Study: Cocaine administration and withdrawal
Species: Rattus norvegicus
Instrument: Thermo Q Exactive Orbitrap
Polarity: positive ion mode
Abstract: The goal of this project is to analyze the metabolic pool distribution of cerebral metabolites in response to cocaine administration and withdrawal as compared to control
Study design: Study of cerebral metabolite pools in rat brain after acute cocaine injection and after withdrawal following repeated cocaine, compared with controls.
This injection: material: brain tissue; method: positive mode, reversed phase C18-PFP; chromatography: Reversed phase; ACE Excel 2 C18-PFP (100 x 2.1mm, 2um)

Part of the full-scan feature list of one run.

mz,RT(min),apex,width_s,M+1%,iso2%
886.9,3.60,3.8e4,3,-,-
221.0,3.60,3.4e4,3,-,-
807.1,3.60,3.2e4,5,49,-
369.3,3.61,4.2e4,3,-,-
786.8,3.61,3.9e4,3,-,-
786.4,3.61,3.3e4,3,52,-
371.4,3.61,3.3e4,3,-,-
862.3,3.61,2.8e4,5,-,-
329.7,3.61,2.7e4,4,-,-
839.9,3.61,2.4e4,5,-,-
370.8,3.61,1.1e5,2,-,-
740.4,3.61,9.0e4,2,53,-
362.3,3.61,7.7e4,3,-,-
381.7,3.61,6.7e4,2,-,-
869.9,3.61,5.3e4,3,-,-
690.9,3.61,5.2e4,2,-,-
828.2,3.61,4.0e4,5,-,-
853.0,3.61,4.0e4,3,-,-
693.4,3.61,3.3e4,3,-,-
832.0,3.61,3.1e4,4,57,-
897.6,3.61,2.7e4,2,-,-
870.5,3.62,5.8e4,3,-,-
937.6,3.62,3.1e4,5,-,-
144.3,3.62,3.0e4,15,-,-
304.2,3.63,6.4e4,3,-,-
861.2,3.63,6.3e4,3,-,-
904.0,3.63,5.2e4,2,-,-
438.3,3.63,4.8e4,2,-,-
789.3,3.64,5.2e4,2,56,-
377.2,3.64,4.5e4,2,-,-
421.3,3.64,3.4e4,2,-,-
892.1,3.64,2.7e4,4,-,-
682.7,3.64,8.4e4,1,-,-
162.0,3.64,5.2e4,12,-,-
518.6,3.64,4.1e4,3,-,-
721.8,3.65,2.9e4,2,65,-
273.2,3.66,5.2e4,4,27,17
394.3,3.66,5.8e4,2,-,-
235.1,3.66,4.9e4,2,-,-
268.1,3.66,3.3e4,4,-,-
